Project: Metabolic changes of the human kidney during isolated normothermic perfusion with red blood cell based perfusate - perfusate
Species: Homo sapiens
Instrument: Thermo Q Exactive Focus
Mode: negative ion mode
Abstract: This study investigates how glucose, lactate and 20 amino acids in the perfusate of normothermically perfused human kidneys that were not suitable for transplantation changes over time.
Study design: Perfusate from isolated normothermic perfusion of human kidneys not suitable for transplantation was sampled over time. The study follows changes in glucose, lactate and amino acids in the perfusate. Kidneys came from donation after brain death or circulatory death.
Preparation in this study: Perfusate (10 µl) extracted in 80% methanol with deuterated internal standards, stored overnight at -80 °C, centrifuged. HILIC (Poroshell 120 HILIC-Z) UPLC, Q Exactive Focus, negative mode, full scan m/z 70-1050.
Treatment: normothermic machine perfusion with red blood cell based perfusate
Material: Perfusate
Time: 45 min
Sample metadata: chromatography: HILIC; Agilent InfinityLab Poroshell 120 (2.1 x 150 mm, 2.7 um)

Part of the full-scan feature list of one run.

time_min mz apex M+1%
11.62 202.987 4.9e4 -
11.64 156.892 8.5e4 -
11.64 115.004 8.4e4 -
11.64 270.908 1.4e5 -
11.64 470.879 7.6e4 -
11.64 446.872 5.0e4 -
11.65 449.901 6.6e4 -
11.66 78.956 2.1e5 -
11.66 212.912 1.2e5 -
11.66 236.971 7.1e4 -
11.66 76.978 6.9e4 -
11.66 124.040 6.0e4 -
11.67 465.040 8.4e4 -
11.67 111.000 7.2e4 -
11.67 234.975 2.3e5 -
11.67 276.880 9.3e4 -
11.68 195.935 2.1e5 -
11.68 186.928 1.8e5 -
11.68 584.798 1.3e5 -
11.69 76.979 2.1e5 -
11.69 177.964 1.8e5 -
11.69 908.348 1.1e5 -
11.69 388.876 1.1e5 -
11.69 439.085 1.6e5 -
11.70 76.979 2.4e5 -
11.70 201.025 2.1e5 -
11.71 121.039 2.1e5 -
11.71 642.824 1.4e5 -
11.71 446.027 1.2e5 -
11.71 205.035 2.4e5 -
11.71 615.368 1.7e5 -
11.71 640.002 1.7e5 -
11.71 350.049 1.2e5 -
11.71 802.798 1.2e5 -
11.72 393.877 2.1e5 -
11.73 86.974 2.6e5 -
11.73 360.949 2.5e5 -
11.73 202.987 2.2e5 -
11.73 731.892 1.7e5 -
11.73 149.009 1.7e5 -
11.73 366.982 1.7e5 -
11.73 450.845 1.2e5 -
11.73 332.083 9.8e4 -
11.74 839.813 2.0e5 -
11.74 70.419 1.5e5 -
11.74 890.777 1.1e5 -
11.74 292.086 1.4e5 -
11.75 714.817 1.7e5 -
11.75 568.839 2.2e5 -
11.75 801.816 2.0e5 -
11.75 537.872 1.8e5 -
11.75 163.024 1.7e5 -
11.75 133.050 1.1e5 -
11.75 88.040 9.3e4 -
11.76 751.833 2.6e5 -
11.76 466.863 2.6e5 -
11.76 625.855 2.6e5 -
11.76 626.837 2.4e5 -
11.76 879.308 1.8e5 -
11.76 173.282 1.8e5 -
11.76 935.891 1.7e5 -
11.76 636.823 1.1e5 -
11.76 555.342 2.3e5 -
11.76 813.964 1.8e5 -
11.76 180.900 1.7e5 -
11.76 887.820 1.4e5 -
11.76 663.853 1.3e5 -
11.77 111.009 1.7e5 -
11.77 584.976 1.6e5 -
11.77 879.807 2.5e5 -
11.77 467.860 1.5e5 -
11.77 820.370 1.4e5 -
11.77 615.367 1.2e5 -
11.77 732.390 1.2e5 -
11.78 974.272 1.4e5 -
11.78 138.013 9.9e4 -
11.78 791.827 2.7e5 -
11.79 467.046 2.6e5 -
11.79 724.827 2.5e5 -
11.79 186.929 2.1e5 -
11.79 412.847 2.0e5 -
11.79 907.851 1.8e5 -
11.79 802.798 1.8e5 -
11.79 465.357 1.3e5 -
11.80 704.849 2.6e5 -
11.80 450.845 2.0e5 -
11.80 93.981 1.6e5 -
11.80 177.964 2.3e5 -
11.80 819.871 2.2e5 -
11.80 714.816 1.3e5 -
11.80 446.027 1.2e5 -
11.80 268.938 1.1e5 -
11.81 353.927 2.4e5 -
11.81 76.979 2.2e5 -
11.81 889.794 2.1e5 -
11.81 554.843 2.0e5 58
11.81 142.020 1.2e5 -
11.81 403.832 2.5e5 -
11.81 394.836 2.4e5 -
11.81 234.975 1.7e5 -
